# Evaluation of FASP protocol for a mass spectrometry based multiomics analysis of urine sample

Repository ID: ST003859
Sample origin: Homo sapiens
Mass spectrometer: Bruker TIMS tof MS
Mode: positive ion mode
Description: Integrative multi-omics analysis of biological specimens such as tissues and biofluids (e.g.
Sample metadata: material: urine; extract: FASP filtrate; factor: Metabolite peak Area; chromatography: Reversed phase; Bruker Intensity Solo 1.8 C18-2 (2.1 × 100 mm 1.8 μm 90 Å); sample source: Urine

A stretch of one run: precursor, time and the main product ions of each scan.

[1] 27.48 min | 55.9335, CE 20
No.	mass/charge	rel. int. (%)
1	45.235	100

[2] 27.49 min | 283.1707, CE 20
No.	mass/charge	rel. int. (%)
1	41.037	15
2	41.111	4
3	43.053	46
4	45.033	100
5	45.041	33
6	46.187	4
7	56.065	4
8	61.975	4
9	70.155	4
10	83.019	22
11	86.038	4
12	87.808	4
13	89.058	27
14	99.505	4
15	102.312	4
16	104.624	4
17	111.114	20
18	120.173	4
19	128.185	4
20	145.978	4
21	200.195	14
22	223.075	17

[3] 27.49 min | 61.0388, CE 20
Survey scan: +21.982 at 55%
No.	mass/charge	rel. int. (%)
1	41.240	100

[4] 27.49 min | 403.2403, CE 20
No.	mass/charge	rel. int. (%)
1	80.024	18
2	146.118	18
3	161.178	18
4	208.905	18
5	270.012	18
6	304.833	18
7	306.036	18
8	316.658	18
9	326.062	18
10	332.319	18
11	332.792	100
12	371.833	18
13	378.091	18
14	403.237	73

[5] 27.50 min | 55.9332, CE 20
No.	mass/charge	rel. int. (%)
1	46.169	18
2	51.520	18
3	55.933	100

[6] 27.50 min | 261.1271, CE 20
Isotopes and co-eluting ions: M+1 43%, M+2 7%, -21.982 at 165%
No.	mass/charge	rel. int. (%)
1	50.908	22
2	56.963	73
3	114.991	22
4	135.069	22
5	166.898	22
6	190.940	22
7	258.909	22
8	261.127	100

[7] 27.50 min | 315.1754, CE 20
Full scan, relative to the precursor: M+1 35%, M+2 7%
No.	mass/charge	rel. int. (%)
1	160.912	93
2	176.202	20
3	191.994	80
4	195.912	57
5	217.034	20
6	219.938	20
7	256.258	100

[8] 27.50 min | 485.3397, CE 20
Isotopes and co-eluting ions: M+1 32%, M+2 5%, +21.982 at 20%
No.	mass/charge	rel. int. (%)
1	46.065	65
2	79.034	12
3	86.962	12
4	88.103	12
5	165.086	52
6	197.026	21
7	209.114	47
8	248.818	12
9	271.150	100
10	285.178	12
11	302.322	12
12	308.817	12
13	323.813	12
14	339.926	12
15	358.790	12
16	362.061	12
17	381.650	12
18	403.011	41
19	405.799	23
20	414.155	12
21	423.263	12
22	450.728	12

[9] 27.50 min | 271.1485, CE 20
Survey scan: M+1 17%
No.	mass/charge	rel. int. (%)
1	67.974	20
2	89.056	76
3	126.926	100
4	138.973	20
5	154.063	60
6	161.997	20
7	168.213	20
8	181.859	20
9	185.924	80
10	194.988	53
11	212.995	76
12	220.768	20
13	228.105	20
14	237.118	20
15	249.984	20
16	253.899	93
17	262.971	20
18	263.849	20

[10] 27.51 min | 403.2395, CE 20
No.	mass/charge	rel. int. (%)
1	53.961	15
2	60.050	15
3	163.975	48
4	236.281	15
5	277.836	15
6	287.902	15
7	291.771	15
8	298.334	15
9	305.750	15
10	326.062	15
11	326.826	35
12	336.682	15
13	378.264	50
14	403.238	100

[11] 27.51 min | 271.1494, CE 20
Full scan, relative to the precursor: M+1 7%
No.	mass/charge	rel. int. (%)
1	57.070	100
2	77.949	17
3	87.864	17
4	90.973	17
5	152.929	65
6	185.924	71
7	203.132	17
8	234.896	17
9	254.826	17

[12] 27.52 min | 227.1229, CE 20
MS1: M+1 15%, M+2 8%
No.	mass/charge	rel. int. (%)
1	78.040	100
2	82.903	24
3	84.988	24
4	101.123	24
5	169.041	39
6	175.202	24
7	193.048	24
8	223.829	24

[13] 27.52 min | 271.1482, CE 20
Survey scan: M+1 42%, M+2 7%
No.	mass/charge	rel. int. (%)
1	43.054	63
2	71.929	54
3	71.951	10
4	107.927	41
5	123.938	10
6	132.901	54
7	163.794	10
8	187.832	10
9	206.080	10
10	217.882	10
11	240.240	10
12	254.244	100

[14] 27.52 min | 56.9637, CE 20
No.	mass/charge	rel. int. (%)
1	55.935	100
2	65.497	22
3	70.492	22
4	71.407	22
5	76.154	22
6	88.621	22
7	95.953	22
8	98.087	22
9	121.713	22
10	134.602	22
11	142.734	22
12	159.389	22
13	171.984	22
14	192.799	22
15	244.763	22
16	249.984	22
17	282.334	22
18	290.270	22
19	320.993	22
20	328.024	22
21	347.191	22
22	348.293	22

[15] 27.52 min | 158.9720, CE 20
No.	mass/charge	rel. int. (%)
1	44.643	39
2	51.529	39
3	56.941	100
4	60.793	39
5	68.464	39
6	86.587	39
7	102.631	39
8	111.299	39
9	121.367	39
10	129.402	39

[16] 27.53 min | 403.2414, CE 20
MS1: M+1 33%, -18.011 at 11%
No.	mass/charge	rel. int. (%)
1	74.079	10
2	144.187	10
3	145.929	10
4	148.934	10
5	261.978	10
6	304.806	10
7	333.750	45
8	348.951	10
9	403.240	100

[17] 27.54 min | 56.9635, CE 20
No.	mass/charge	rel. int. (%)
1	46.524	100
2	47.877	100
3	51.761	100

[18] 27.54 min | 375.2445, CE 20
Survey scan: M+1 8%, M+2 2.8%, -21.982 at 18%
No.	mass/charge	rel. int. (%)
1	57.077	4
2	198.927	23
3	204.782	4
4	209.105	4
5	238.295	4
6	252.056	4
7	308.842	4
8	358.052	4
9	375.247	100

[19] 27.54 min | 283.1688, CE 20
No.	mass/charge	rel. int. (%)
1	43.054	31
2	45.033	100
3	46.035	9
4	46.064	28
5	50.151	20
6	56.530	5
7	56.724	5
8	57.069	25
9	58.028	21
10	60.560	5
11	61.050	20
12	61.914	5
13	65.868	5
14	69.069	27
15	73.031	28
16	75.949	19
17	81.069	24
18	109.099	8
19	123.988	20
20	141.122	6
21	152.149	12
22	240.264	21

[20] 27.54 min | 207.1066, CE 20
No.	mass/charge	rel. int. (%)
1	41.948	20
2	42.046	20
3	59.049	100
4	133.147	20
5	149.057	78
6	192.926	20

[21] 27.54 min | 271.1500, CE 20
No.	mass/charge	rel. int. (%)
1	55.934	43
2	69.033	100
3	83.006	87
4	132.923	72
5	180.979	58
6	186.205	17
7	209.960	94
8	223.998	17
9	254.242	47

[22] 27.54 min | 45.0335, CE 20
No.	mass/charge	rel. int. (%)
1	40.231	100

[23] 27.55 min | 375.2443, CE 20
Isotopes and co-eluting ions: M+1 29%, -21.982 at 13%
No.	mass/charge	rel. int. (%)
1	47.988	3
2	57.069	20
3	78.869	3
4	100.114	3
5	100.916	3
6	161.038	3
7	208.251	3
8	243.060	3
9	309.743	3
10	313.879	9
11	318.276	3
12	340.015	8
13	371.379	3
14	375.243	100

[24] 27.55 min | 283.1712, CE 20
No.	mass/charge	rel. int. (%)
1	45.033	100
2	49.668	4
3	49.917	4
4	57.403	4
5	58.309	4
6	59.052	21
7	69.068	21
8	89.057	21
9	99.261	4
10	116.370	4
11	117.707	4
12	118.079	4
13	143.320	4
14	151.152	14
15	179.337	4
16	190.818	4
17	227.299	4
18	234.352	4
19	250.939	4
20	262.701	4

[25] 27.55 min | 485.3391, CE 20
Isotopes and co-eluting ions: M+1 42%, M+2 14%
No.	mass/charge	rel. int. (%)
1	45.033	100
2	52.083	8
3	87.041	35
4	149.069	8
5	184.011	8
6	220.089	26
7	241.875	8
8	246.991	8
9	286.916	8
10	291.229	29
11	348.200	8
12	359.201	48
13	382.437	8
14	398.380	8
15	407.884	29
16	413.753	13
17	425.923	25
18	427.985	8
19	453.207	8

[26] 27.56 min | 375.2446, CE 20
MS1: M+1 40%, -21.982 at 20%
No.	mass/charge	rel. int. (%)
1	44.049	12
2	44.916	2
3	61.039	6
4	102.071	2
5	148.921	7
6	171.853	6
7	184.885	6
8	245.875	6
9	256.190	2
10	260.089	2
11	274.051	8
12	291.881	2
13	316.938	6
14	337.195	2
15	375.245	100

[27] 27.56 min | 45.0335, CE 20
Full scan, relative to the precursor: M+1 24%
No.	mass/charge	rel. int. (%)
1	42.602	100

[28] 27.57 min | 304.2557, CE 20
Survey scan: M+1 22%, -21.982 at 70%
No.	mass/charge	rel. int. (%)
1	47.052	17
2	74.933	17
3	84.098	17
4	116.973	77
5	150.003	17
6	166.083	17
7	168.877	58
8	170.923	17
9	180.079	17
10	207.882	37
11	207.895	35
12	228.078	100
13	249.051	17
14	290.722	17
15	293.158	17

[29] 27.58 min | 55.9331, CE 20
No.	mass/charge	rel. int. (%)
1	40.495	9
2	42.463	10
3	45.974	9
4	55.934	100

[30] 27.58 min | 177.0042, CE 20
No.	mass/charge	rel. int. (%)
1	43.096	100
2	55.380	100
3	74.076	100
4	77.129	100
5	84.491	100
6	98.635	100
7	135.990	100
8	138.303	100
9	145.799	100
10	148.070	100

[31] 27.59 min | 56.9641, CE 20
No.	mass/charge	rel. int. (%)
1	43.317	100

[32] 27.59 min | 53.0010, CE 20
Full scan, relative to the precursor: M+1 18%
No.	mass/charge	rel. int. (%)
1	42.768	100
2	43.790	100
3	45.310	100

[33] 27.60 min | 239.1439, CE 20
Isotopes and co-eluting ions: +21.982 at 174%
No.	mass/charge	rel. int. (%)
1	45.034	100
2	55.053	18
3	136.992	22
4	216.205	7

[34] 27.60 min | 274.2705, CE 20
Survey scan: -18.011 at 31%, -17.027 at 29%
No.	mass/charge	rel. int. (%)
1	48.006	16
2	60.044	100
3	68.920	16
4	102.924	16
5	111.984	43
6	174.189	16
7	196.232	16
8	214.993	59
9	233.934	18
10	274.272	100

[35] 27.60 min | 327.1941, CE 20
No.	mass/charge	rel. int. (%)
1	45.948	13
2	56.059	63
3	73.032	53
4	128.139	13
5	164.905	15
6	176.946	46
7	181.000	13
8	268.135	13
9	273.806	100
10	279.889	13
11	286.895	13

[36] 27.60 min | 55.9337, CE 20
No.	mass/charge	rel. int. (%)
1	40.295	75
2	53.997	75
3	54.214	75
4	55.934	100

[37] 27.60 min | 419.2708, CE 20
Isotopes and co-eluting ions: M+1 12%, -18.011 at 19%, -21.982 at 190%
No.	mass/charge	rel. int. (%)
1	52.063	10
2	61.040	42
3	114.869	10
4	129.116	10
5	141.984	10
6	160.963	43
7	188.897	10
8	191.775	10
9	249.910	10
10	251.863	19
11	260.059	36
12	281.806	10
13	308.985	10
14	337.236	10
15	346.910	10
16	360.321	46
17	419.275	100

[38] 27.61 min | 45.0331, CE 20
No.	mass/charge	rel. int. (%)
1	40.646	100

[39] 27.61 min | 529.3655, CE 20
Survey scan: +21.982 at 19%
No.	mass/charge	rel. int. (%)
1	45.033	85
2	54.971	13
3	133.085	64
4	135.115	100
5	177.121	55
6	180.958	13
7	182.874	13
8	211.750	13
9	289.214	79
10	291.226	54
11	301.129	13
12	335.247	34
13	374.897	57
14	396.685	36
15	504.899	13
16	512.179	13

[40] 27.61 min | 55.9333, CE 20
No.	mass/charge	rel. int. (%)
1	44.040	13
2	50.657	13
3	55.933	100

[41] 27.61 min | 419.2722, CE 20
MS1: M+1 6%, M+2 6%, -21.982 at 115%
No.	mass/charge	rel. int. (%)
1	43.917	4
2	52.999	22
3	63.089	4
4	63.923	4
5	83.966	4
6	87.942	4
7	108.103	4
8	118.089	4
9	199.136	4
10	233.948	4
11	300.780	9
12	328.285	4
13	360.215	12
14	419.268	100

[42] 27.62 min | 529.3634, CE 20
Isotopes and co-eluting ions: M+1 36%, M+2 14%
No.	mass/charge	rel. int. (%)
1	89.033	63
2	116.886	33
3	121.060	70
4	126.129	33
5	221.221	33
6	271.004	33
7	313.661	33
8	317.209	33
9	361.845	33
10	395.861	100
11	404.179	33
12	449.760	33

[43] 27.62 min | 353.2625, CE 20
No.	mass/charge	rel. int. (%)
1	60.956	93
2	71.085	100
3	178.043	35
4	178.100	16
5	226.243	16
6	237.985	16
7	265.068	61
8	290.355	16
9	319.331	16
10	319.354	16
11	330.156	21
12	348.223	16

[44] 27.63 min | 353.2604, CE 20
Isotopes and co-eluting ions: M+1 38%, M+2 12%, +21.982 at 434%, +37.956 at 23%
No.	mass/charge	rel. int. (%)
1	43.069	66
2	45.033	100
3	61.039	41
4	75.020	8
5	122.069	46
6	142.955	8
7	165.088	44
8	186.960	8
9	190.979	8
10	198.225	8
11	221.954	39
12	236.850	45
13	241.859	57
14	244.778	8
15	296.846	8
16	298.676	8
17	300.322	8
18	307.672	8
19	312.926	31
20	319.886	14
21	336.037	8
22	338.970	8

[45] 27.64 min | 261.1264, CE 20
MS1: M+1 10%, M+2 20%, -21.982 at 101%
No.	mass/charge	rel. int. (%)
1	50.959	9
2	50.973	9
3	55.933	46
4	70.954	43
5	107.933	9
6	122.867	9
7	159.971	9
8	184.984	24
9	186.067	9
10	222.026	9
11	242.130	9
12	261.126	100

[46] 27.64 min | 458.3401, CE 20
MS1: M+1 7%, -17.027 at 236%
No.	mass/charge	rel. int. (%)
1	43.054	100
2	57.947	14
3	68.991	14
4	71.087	97
5	84.075	14
6	99.951	14
7	127.166	14
8	151.916	14
9	180.974	14
10	197.023	76
11	255.939	14
12	283.259	73
13	303.846	14
14	311.835	39
15	329.797	14
16	340.825	14
17	420.809	14

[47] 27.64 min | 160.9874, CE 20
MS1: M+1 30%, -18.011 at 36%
No.	mass/charge	rel. int. (%)
1	42.402	100
2	43.584	100
3	44.184	100
4	57.001	100
5	64.745	100
6	67.856	100
7	79.810	100
8	81.798	100
9	100.530	100
10	109.835	100
11	118.485	100
12	126.331	100
13	128.417	100
14	131.942	100
15	138.751	100

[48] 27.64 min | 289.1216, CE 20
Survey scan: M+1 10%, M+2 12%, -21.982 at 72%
No.	mass/charge	rel. int. (%)
1	55.933	67
2	73.935	21
3	137.982	21
4	150.078	21
5	189.124	31
6	210.952	67
7	289.122	100

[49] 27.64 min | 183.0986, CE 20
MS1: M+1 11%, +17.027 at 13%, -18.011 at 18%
No.	mass/charge	rel. int. (%)
1	41.957	100
2	111.144	100
3	139.890	100
4	161.817	100
5	164.197	100

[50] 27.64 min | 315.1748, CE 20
No.	mass/charge	rel. int. (%)
1	53.031	17
2	127.074	98
3	174.112	17
4	174.139	17
5	210.000	100
6	246.996	17
7	267.127	17
8	284.186	17
9	297.040	61

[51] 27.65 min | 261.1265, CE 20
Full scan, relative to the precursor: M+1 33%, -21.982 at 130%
No.	mass/charge	rel. int. (%)
1	55.053	91
2	56.940	71
3	93.090	13
4	95.046	13
5	160.811	13
6	170.028	13
7	192.228	13
8	209.191	13
9	238.941	13
10	261.126	100

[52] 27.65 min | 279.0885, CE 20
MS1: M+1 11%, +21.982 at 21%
No.	mass/charge	rel. int. (%)
1	51.022	80
2	55.933	58
3	72.958	53
4	101.936	72
5	114.982	39
6	115.987	39
7	118.941	97
8	128.937	48
9	129.960	10
10	136.932	10
11	153.955	34
12	160.963	100
13	160.976	53
14	172.015	49
15	173.993	43
16	176.029	58
17	177.987	55
18	178.994	39
19	201.046	41
20	203.000	47
21	229.989	10
22	279.090	64

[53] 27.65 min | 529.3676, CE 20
No.	mass/charge	rel. int. (%)
1	45.032	91
2	95.867	20
3	101.941	20
4	211.146	20
5	223.100	20
6	235.895	20
7	254.914	20
8	268.856	20
9	291.229	78
10	295.823	20
11	317.671	20
12	326.244	20
13	335.950	100
14	388.088	29
15	422.016	20
16	441.317	58
17	447.793	91
18	474.960	20
19	493.319	20

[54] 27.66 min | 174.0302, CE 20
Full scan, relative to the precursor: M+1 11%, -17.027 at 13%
No.	mass/charge	rel. int. (%)
1	57.069	100
2	63.049	21
3	74.988	21
4	125.992	21

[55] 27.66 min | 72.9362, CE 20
No.	mass/charge	rel. int. (%)
1	41.196	100
2	51.087	100
3	53.835	100
4	55.205	100
5	57.878	100
6	65.142	100

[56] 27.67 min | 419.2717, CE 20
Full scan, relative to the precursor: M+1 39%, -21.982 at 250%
No.	mass/charge	rel. int. (%)
1	109.980	15
2	116.004	15
3	127.957	15
4	162.830	95
5	204.130	15
6	249.135	15
7	270.896	15
8	297.905	80
9	315.233	15
10	359.217	67
11	390.998	15
12	411.409	15
13	419.270	100

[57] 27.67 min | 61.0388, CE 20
No.	mass/charge	rel. int. (%)
1	42.371	100
2	54.399	100
3	54.446	100

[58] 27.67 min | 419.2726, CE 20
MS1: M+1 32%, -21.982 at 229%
No.	mass/charge	rel. int. (%)
1	73.054	12
2	149.028	46
3	192.782	12
4	217.082	12
5	256.019	12
6	299.087	12
7	359.210	50
8	374.998	12
9	388.296	12
10	399.811	12
11	411.154	12
12	413.196	12
13	419.272	100

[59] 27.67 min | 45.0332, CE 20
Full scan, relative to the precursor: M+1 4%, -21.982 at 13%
No.	mass/charge	rel. int. (%)
1	42.009	53
2	42.668	19
3	45.034	100

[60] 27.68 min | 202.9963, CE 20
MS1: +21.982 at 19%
No.	mass/charge	rel. int. (%)
1	55.932	65
2	56.942	100
3	57.916	17
4	99.989	17
5	154.035	17
6	194.999	58

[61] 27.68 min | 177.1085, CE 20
No.	mass/charge	rel. int. (%)
1	73.030	100
2	83.032	17
3	83.940	17
4	86.977	43
5	125.146	17
6	139.071	17
7	175.049	17

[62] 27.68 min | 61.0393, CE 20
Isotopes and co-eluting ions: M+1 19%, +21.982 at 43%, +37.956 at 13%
No.	mass/charge	rel. int. (%)
1	40.733	100

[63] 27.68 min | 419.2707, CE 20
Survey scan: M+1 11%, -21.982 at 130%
No.	mass/charge	rel. int. (%)
1	65.021	10
2	76.980	10
3	81.017	10
4	86.064	10
5	140.858	10
6	146.099	10
7	162.125	10
8	202.991	10
9	222.045	10
10	275.077	10
11	299.799	10
12	302.090	10
13	336.158	10
14	346.700	10
15	372.318	10
16	419.269	100
